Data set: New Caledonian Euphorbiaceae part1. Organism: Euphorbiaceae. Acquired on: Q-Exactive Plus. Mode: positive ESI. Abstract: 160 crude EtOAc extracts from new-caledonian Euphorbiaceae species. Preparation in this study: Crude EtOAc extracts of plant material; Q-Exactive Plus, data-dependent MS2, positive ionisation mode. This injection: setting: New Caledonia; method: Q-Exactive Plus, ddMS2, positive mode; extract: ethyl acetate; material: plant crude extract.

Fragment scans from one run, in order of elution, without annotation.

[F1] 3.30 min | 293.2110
67.0547 271
69.0702 224
81.0702 467
83.0857 260
95.0856 370
107.0857 387
109.1012 283
131.0489 999
149.0957 224
275.1993 290

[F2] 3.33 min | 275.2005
67.0547 327
81.0702 458
91.0544 460
93.0701 415
105.0700 784
107.0856 391
119.0855 704
133.1010 999
147.1166 590
275.1999 652

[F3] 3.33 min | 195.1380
67.0548 632
79.0546 335
81.0703 999
91.0545 327
93.0701 656
95.0858 468
107.0857 365
133.1010 455
135.1167 659
159.1166 270

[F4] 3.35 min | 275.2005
67.0547 295
81.0703 378
91.0545 400
93.0702 365
105.0700 673
107.0856 374
119.0855 714
133.1010 999
147.1165 605
275.2000 771

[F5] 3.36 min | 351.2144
81.0700 112
93.0702 56
95.0860 51
119.0850 50
133.1013 71
191.1036 67
207.1345 54
271.1406 52
319.1884 65
351.2130 999

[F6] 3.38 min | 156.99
74.9379 201
78.9974 109
92.9483 79
97.0077 283
106.9920 595
110.0714 50
115.9640 663
125.0023 999
126.9553 71
133.9743 155

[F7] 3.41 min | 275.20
67.0547 400
81.0703 487
91.0545 406
93.0701 422
95.0857 474
105.0699 690
119.0855 982
133.1009 937
147.1164 936
275.1997 999

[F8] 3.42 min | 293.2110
67.0547 65
69.0340 87
81.0703 142
95.0856 105
103.0544 83
107.0855 72
109.1014 62
131.0490 999
132.0524 71
133.1010 71

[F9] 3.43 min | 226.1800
69.0704 394
81.0703 675
83.0859 836
95.0857 637
97.1014 537
107.0856 456
121.1010 362
163.1478 551
180.1743 999
226.1797 388

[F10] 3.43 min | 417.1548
107.0492 27
131.0488 54
167.0699 999
168.0733 60
173.0596 236
181.0490 492
191.0699 198
205.0860 69
233.0801 47
417.1554 119

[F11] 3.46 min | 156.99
74.9379 207
78.9973 104
92.9482 68
97.0078 288
106.9920 605
110.0711 46
115.9640 673
125.0023 999
126.9553 65
133.9743 174

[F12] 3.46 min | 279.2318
67.0547 658
69.0704 315
81.0702 999
93.0700 249
95.0857 940
107.0856 254
109.1012 431
121.1011 311
135.1165 238
149.0231 528

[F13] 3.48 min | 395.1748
57.0704 13
63.9703 113
85.0650 14
98.0966 999
99.0999 38
182.1536 163
294.0891 15
311.1165 543
312.1192 76
395.1743 30

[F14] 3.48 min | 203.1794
81.0702 262
84.9599 211
95.0857 467
107.0856 282
109.1013 347
119.0853 266
121.1011 244
133.1009 379
147.1165 541
203.1790 999

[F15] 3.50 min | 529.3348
81.0699 34
203.0524 69
226.0010 34
229.1678 33
349.2699 61
499.3203 136
529.3345 999

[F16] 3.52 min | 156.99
53.9397 51
74.9379 234
78.9974 100
92.9483 74
97.0078 285
106.9920 642
115.9640 757
125.0024 999
126.9553 64
133.9743 167

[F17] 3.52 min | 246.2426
57.0704 31
70.0654 14
88.0759 101
95.0858 13
102.0913 33
106.0863 85
109.1012 10
183.9251 10
228.2319 93
246.2422 999

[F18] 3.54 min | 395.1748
64.9007 50
85.0650 15
96.0806 19
98.0965 999
99.0998 53
182.1534 182
293.1048 16
294.0887 18
311.1164 574
312.1187 57

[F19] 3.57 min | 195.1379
67.0547 511
81.0702 999
91.0545 329
93.0701 689
95.0858 426
107.0856 323
133.1010 467
135.1165 651
149.1322 278
159.1165 260

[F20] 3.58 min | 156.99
53.9397 49
74.9380 221
78.9974 104
92.9483 83
97.0078 293
106.9921 619
115.9641 736
125.0024 999
126.9554 61
133.9744 175

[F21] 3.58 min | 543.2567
161.9291 12
315.0845 14
331.0764 51
333.0938 999
334.0961 112
359.1674 18
363.2450 16
386.1753 14
406.7143 12
543.2500 572

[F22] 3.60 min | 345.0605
285.0392 91
286.0451 39
312.0252 38
313.0336 999
314.0380 176
315.0131 118
329.0289 60
330.0364 925
331.0393 125
345.0600 765

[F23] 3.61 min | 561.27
63.9204 78
83.0494 91
211.0590 78
273.1439 752
311.1093 897
561.2680 999

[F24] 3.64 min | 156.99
53.9397 54
74.9380 250
78.9974 106
92.9483 90
97.0078 287
106.9920 650
115.9640 794
125.0024 999
126.9551 64
133.9744 212

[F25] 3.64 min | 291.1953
81.0702 868
93.0700 496
97.1013 521
107.0858 526
119.0854 999
123.0804 431
145.1012 502
147.0800 573
273.1846 587
291.1949 843

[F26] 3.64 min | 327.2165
81.0703 376
83.0860 350
93.0702 301
95.0859 229
97.1014 822
107.0856 334
121.1012 206
123.0804 674
125.0959 999
189.1120 259

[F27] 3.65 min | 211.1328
55.0548 216
67.0548 219
79.0547 255
81.0339 999
81.0704 308
83.0495 524
83.0858 399
91.0546 231
95.0493 327
119.0858 225

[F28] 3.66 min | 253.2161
55.0548 407
67.0547 516
69.0703 974
81.0702 928
83.0858 880
95.0857 999
97.1013 700
109.1012 570
121.1010 575
135.1165 511

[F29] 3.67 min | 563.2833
83.0494 62
211.0576 89
251.0891 112
265.0879 52
275.1612 439
276.1653 62
311.1090 999
312.1128 188
463.2288 78
563.2820 882

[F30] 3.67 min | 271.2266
55.0549 407
69.0703 588
81.0703 367
83.0495 999
83.0859 502
85.0289 441
95.0857 415
97.1012 463
109.1013 337
135.1168 259

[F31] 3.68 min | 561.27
65.0696 80
65.0728 308
134.1574 63
211.0596 55
251.0878 81
273.1456 999
274.1489 90
311.1091 927
461.2147 334
561.2670 819

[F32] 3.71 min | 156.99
53.9398 53
74.9381 261
78.9975 103
92.9484 88
97.0079 302
106.9922 590
115.9642 828
125.0025 999
126.9556 67
133.9745 206

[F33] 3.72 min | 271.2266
55.0548 211
69.0705 240
81.0703 189
83.0495 999
83.0858 142
85.0287 299
95.0857 176
97.1013 168
109.1012 126
121.1009 61

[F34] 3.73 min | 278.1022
84.0448 52
96.0447 149
97.0287 878
105.0337 999
106.0371 55
114.0551 298
138.0548 884
139.0582 51
149.0231 79
278.1020 215

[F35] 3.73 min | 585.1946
155.0311 46
185.0418 185
186.0650 255
213.0518 43
231.0624 106
259.0572 110
349.1245 220
421.1101 999
422.1133 166
585.1939 750

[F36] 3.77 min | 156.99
74.9379 303
78.9974 112
92.9483 100
97.0078 310
106.9920 693
110.0714 48
115.9640 999
125.0024 997
126.9553 62
133.9743 231

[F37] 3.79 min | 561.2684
63.8833 659
127.8528 52
211.0558 51
273.1448 362
286.8428 51
311.1092 999
327.1052 54
461.2120 63
546.3977 52
561.2639 302

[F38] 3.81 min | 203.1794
81.0702 200
95.0857 595
105.0700 191
107.0856 434
109.1012 312
119.0856 206
133.1010 293
147.1165 524
161.1324 212
203.1791 999

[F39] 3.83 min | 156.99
74.9379 266
78.9974 109
92.9483 93
97.0078 278
106.9920 645
110.0713 44
115.9640 924
125.0024 999
126.9552 61
133.9744 216

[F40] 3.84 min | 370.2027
58.0657 320
64.9144 29
72.0812 35
106.0653 999
107.0687 47
119.0603 11
147.0915 21
195.0923 21
313.1446 37
370.2020 106

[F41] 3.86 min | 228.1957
55.0549 197
67.0548 379
69.0703 241
81.0702 467
83.0859 379
95.0857 999
97.1014 283
109.1013 673
175.1476 271
212.0654 329

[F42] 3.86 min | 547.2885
65.0524 65
83.0496 56
151.0358 19
211.0577 117
229.1061 13
251.0890 152
259.1654 21
311.1096 999
312.1137 111
547.2882 317

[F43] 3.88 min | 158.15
55.9350 365
97.0078 171
102.0915 431
106.9921 437
117.9595 160
125.0024 576
128.9506 421
135.9451 217
146.9611 155
158.1537 999

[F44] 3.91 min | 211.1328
55.0549 267
67.0548 277
81.0339 999
81.0703 366
83.0496 558
83.0859 458
91.0546 258
95.0494 350
95.0858 264
119.0856 273

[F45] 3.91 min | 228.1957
55.0549 182
67.0548 315
69.0704 211
81.0703 389
83.0860 400
95.0859 999
97.1014 257
109.1013 543
133.1010 140
175.1479 177

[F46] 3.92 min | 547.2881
83.0490 30
145.1004 12
151.0354 19
211.0574 113
251.0888 135
259.1665 90
311.1097 999
312.1133 101
447.2363 39
547.2885 300

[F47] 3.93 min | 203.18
81.0701 264
84.9602 259
95.0858 507
105.0700 324
107.0856 312
109.1013 436
119.0856 466
133.1011 353
147.1166 562
203.1795 999

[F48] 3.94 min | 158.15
55.9350 578
97.0078 324
102.0915 357
106.9921 728
117.9595 279
125.0025 999
128.9507 774
135.9452 380
146.9611 280
158.1537 759

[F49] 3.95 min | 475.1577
78.9922 23
89.0599 26
90.9256 23
117.8421 22
319.7509 23
392.8850 26
475.1562 999

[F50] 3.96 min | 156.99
74.9380 301
78.9974 89
92.9484 107
97.0078 237
102.0915 149
106.9921 539
115.9641 999
125.0024 883
126.9552 53
133.9744 231

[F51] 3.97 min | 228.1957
55.0549 184
64.9984 267
67.0547 329
69.0703 219
81.0703 445
83.0859 425
95.0858 999
109.1013 615
175.1476 240
212.0650 291

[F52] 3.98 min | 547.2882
65.0539 123
83.0495 28
211.0576 41
248.2126 20
251.0882 99
311.1094 999
312.1126 85
346.1260 19
385.1952 21
547.2895 248

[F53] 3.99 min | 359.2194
66.9741 9
205.1193 24
265.1451 11
316.1645 142
317.1682 15
359.2186 999

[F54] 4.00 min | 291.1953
79.0546 494
81.0702 836
97.1015 452
105.0700 482
107.0858 490
117.0700 448
119.0855 999
135.0802 692
145.1010 694
147.0803 738

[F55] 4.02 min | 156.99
74.9380 291
78.9974 103
92.9483 101
97.0079 277
102.0915 72
106.9921 648
115.9641 983
125.0025 999
126.9553 55
133.9745 229

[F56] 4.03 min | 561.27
123.0418 239
211.0567 136
229.1194 176
235.0932 152
273.1443 111
311.1090 223
429.1879 133
529.2399 999
530.2441 260
561.2637 127

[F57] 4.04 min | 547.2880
83.0497 44
95.0858 32
211.0572 106
251.0878 104
305.9128 24
311.1094 999
312.1130 114
410.7353 26
511.3940 31
547.2891 214

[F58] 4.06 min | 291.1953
81.0702 541
93.0700 354
105.0699 363
107.0856 344
109.0650 535
119.0853 541
131.0856 459
135.0802 999
145.1008 441
147.0805 441

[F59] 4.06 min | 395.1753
57.0704 15
96.0811 18
98.0966 999
99.0998 34
182.1535 179
242.0898 15
294.0902 13
311.1168 557
312.1323 132
395.1809 66

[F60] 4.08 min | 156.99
74.9380 280
78.9974 91
92.9484 101
97.0078 251
102.0916 46
106.9921 551
115.9641 999
125.0025 855
126.9552 51
133.9745 240

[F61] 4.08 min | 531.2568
90.9162 66
113.9088 56
143.0855 54
211.0569 75
243.1353 999
251.0880 209
311.1096 754
431.2013 101
471.2314 100
531.2540 858

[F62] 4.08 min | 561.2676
135.0414 94
211.0574 151
229.1203 227
257.1504 98
273.1458 567
311.1103 217
429.1885 157
529.2399 999
530.2443 186
561.2685 136

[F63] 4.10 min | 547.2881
83.0492 36
134.9394 31
211.0578 69
251.0893 56
311.1099 999
312.1122 156
351.3764 34
399.3152 28
447.2361 30
547.2883 280

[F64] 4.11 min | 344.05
240.2316 212
285.0384 184
286.0412 63
312.0266 72
312.9968 83
313.0329 605
314.0366 234
328.0206 999
329.0240 364
344.0476 439

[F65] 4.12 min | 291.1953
55.0549 390
67.0547 422
79.0547 476
81.0703 813
97.1013 468
107.0857 463
119.0855 999
131.0853 418
145.1010 429
147.0801 923

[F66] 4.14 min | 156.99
74.9380 298
78.9974 95
92.9484 101
97.0078 252
106.9921 590
110.0713 45
115.9641 999
125.0024 909
126.9554 52
133.9744 217

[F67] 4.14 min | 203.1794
81.0703 193
95.0858 543
105.0700 181
107.0857 287
109.1013 364
119.0856 181
121.1011 197
133.1010 212
147.1166 425
203.1792 999

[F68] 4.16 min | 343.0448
65.0090 126
240.2319 920
241.2347 41
285.0387 122
313.0332 500
314.0370 65
327.0139 77
328.0209 827
329.0243 93
343.0443 999

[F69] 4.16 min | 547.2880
97.0280 51
211.0576 86
251.0876 81
285.3220 60
311.1096 999
312.1136 89
442.1851 66
497.1671 52
518.1708 55
547.2888 597

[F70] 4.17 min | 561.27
89.0599 29
193.1220 48
251.0870 30
255.1351 31
273.1459 999
273.1738 58
274.1497 58
311.1091 179
461.2175 47
561.2678 232

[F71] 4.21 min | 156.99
72.9377 40
74.9380 287
78.9975 91
92.9484 108
97.0078 239
106.9921 517
115.9641 999
125.0025 795
126.9552 44
133.9745 228

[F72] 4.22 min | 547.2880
83.0496 57
151.0364 13
211.0578 65
229.1063 12
251.0887 80
259.1658 42
311.1097 999
312.1143 104
447.2335 43
547.2872 196

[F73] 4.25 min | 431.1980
119.0603 26
195.0914 106
220.0867 999
221.0903 108
237.1134 204
238.1156 29
313.1443 519
314.1476 99
431.1975 892

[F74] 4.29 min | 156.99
74.9381 288
78.9975 85
92.9484 105
97.0079 242
106.9922 526
113.9639 38
115.9642 999
125.0026 811
126.9555 43
133.9746 230

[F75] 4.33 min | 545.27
83.0495 69
121.1013 44
133.1016 42
211.0572 143
251.0889 251
257.1511 193
311.1094 999
312.1132 146
445.2152 86
545.2731 657

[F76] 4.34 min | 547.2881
65.8873 35
83.0495 104
201.1634 66
211.0576 154
251.0885 195
311.1094 999
312.1133 133
403.2128 35
447.2339 99
547.2877 437

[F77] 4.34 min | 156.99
72.9375 36
74.9380 286
78.9975 70
92.9484 94
97.0078 203
106.9921 462
115.9641 999
125.0025 711
126.9553 33
133.9745 232

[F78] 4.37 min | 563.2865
67.9589 38
83.0497 47
164.1527 43
211.0577 135
251.0894 130
275.1613 368
311.1095 999
312.1128 78
463.2300 123
563.2819 606

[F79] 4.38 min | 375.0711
316.0566 62
329.0295 196
342.0366 666
343.0402 129
344.0520 251
345.0232 243
359.0395 86
360.0470 966
361.0488 127
375.0706 999

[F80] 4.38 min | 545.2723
83.0493 59
95.0863 47
161.0966 59
211.0573 162
251.0887 181
257.1513 78
311.1095 999
312.1122 109
445.2191 79
545.2704 763

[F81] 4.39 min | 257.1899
107.0857 303
121.1011 796
145.1010 388
157.1009 385
159.1167 495
173.1323 679
183.1172 304
199.1479 627
239.1788 366
257.1897 999

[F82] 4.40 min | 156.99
74.9380 285
78.9974 80
92.9484 99
97.0079 226
106.9921 484
110.0714 37
115.9641 999
125.0025 739
126.9554 38
133.9745 231

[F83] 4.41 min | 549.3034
133.1011 48
211.0576 142
251.0888 62
253.1016 48
311.1099 799
312.1138 141
313.1250 999
314.1289 70
449.2505 194
549.3029 778

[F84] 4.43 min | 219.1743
95.0857 30
109.1013 31
134.9559 33
145.1011 41
150.9512 35
159.1166 45
161.1322 46
201.1631 38
203.1428 227
219.1739 999

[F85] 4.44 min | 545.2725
64.9135 192
83.0497 72
211.0578 179
251.0885 241
257.1504 157
311.1097 999
312.1134 56
445.2194 112
485.2539 41
545.2708 715

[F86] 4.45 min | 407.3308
95.0858 484
107.0857 482
121.1011 405
145.1010 436
163.1115 571
175.1481 511
177.1634 731
187.1479 954
201.1635 999
205.1585 977

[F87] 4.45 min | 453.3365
95.0857 284
119.0856 299
121.1011 300
175.1477 517
177.1635 574
187.1478 495
189.1635 367
201.1634 999
203.1792 310
205.1583 923

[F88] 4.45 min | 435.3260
119.0856 244
133.1012 234
145.1008 220
159.1167 207
161.1320 188
175.1481 416
187.1478 244
189.1636 547
201.1635 999
215.1794 207

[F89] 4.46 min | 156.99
74.9380 292
78.9975 75
92.9483 106
97.0078 199
106.9921 470
110.0715 37
115.9641 999
125.0024 738
126.9554 34
133.9744 242

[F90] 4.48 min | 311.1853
57.0704 113
98.0966 115
111.0441 43
153.0542 81
181.0491 45
191.1058 34
209.1169 999
210.1205 64
237.1120 229
238.1154 27

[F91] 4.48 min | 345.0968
241.2365 19
315.0495 186
316.0539 21
330.0730 999
331.0762 127
345.0963 614

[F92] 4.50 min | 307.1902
55.0547 158
57.0340 258
67.0548 135
81.0701 169
83.0495 706
107.0856 109
111.0441 999
119.0853 158
133.1012 147
135.0803 132

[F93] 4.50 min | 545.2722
189.1610 50
211.0577 198
251.0885 308
257.1507 255
311.1094 936
312.1123 78
413.8471 58
445.2195 223
545.2709 999

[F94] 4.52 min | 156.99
74.9380 277
78.9975 66
92.9484 108
97.0079 190
106.9922 421
110.0714 34
113.9640 30
115.9642 999
125.0025 696
133.9746 217

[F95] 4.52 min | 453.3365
95.0858 497
107.0857 544
109.1014 365
119.0856 550
121.1012 486
133.1012 382
159.1167 511
187.1478 491
189.1635 853
201.1636 999

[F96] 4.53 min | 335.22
56.9056 45
60.0451 66
95.0859 94
113.9636 93
131.9744 48
133.1010 67
134.9716 49
150.9166 50
189.1647 56
335.2182 999

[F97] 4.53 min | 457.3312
69.0703 94
81.0703 641
83.0860 104
95.0858 999
107.0857 91
109.1014 344
123.1169 451
137.1324 886
213.1275 104
215.1427 107

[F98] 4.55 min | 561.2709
63.9608 53
63.9642 380
93.0705 35
149.0953 32
251.0888 34
273.1460 999
273.1740 51
274.1488 51
311.1102 180
561.2689 190

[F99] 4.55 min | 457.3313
67.0548 105
69.0704 110
81.0703 727
83.0859 93
95.0858 999
109.1013 380
123.1168 350
137.1323 883
138.1358 175
215.1430 115

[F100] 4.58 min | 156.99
72.9377 28
74.9380 287
78.9974 58
92.9484 106
97.0078 185
106.9921 392
115.9641 999
125.0025 645
126.9555 32
133.9745 231
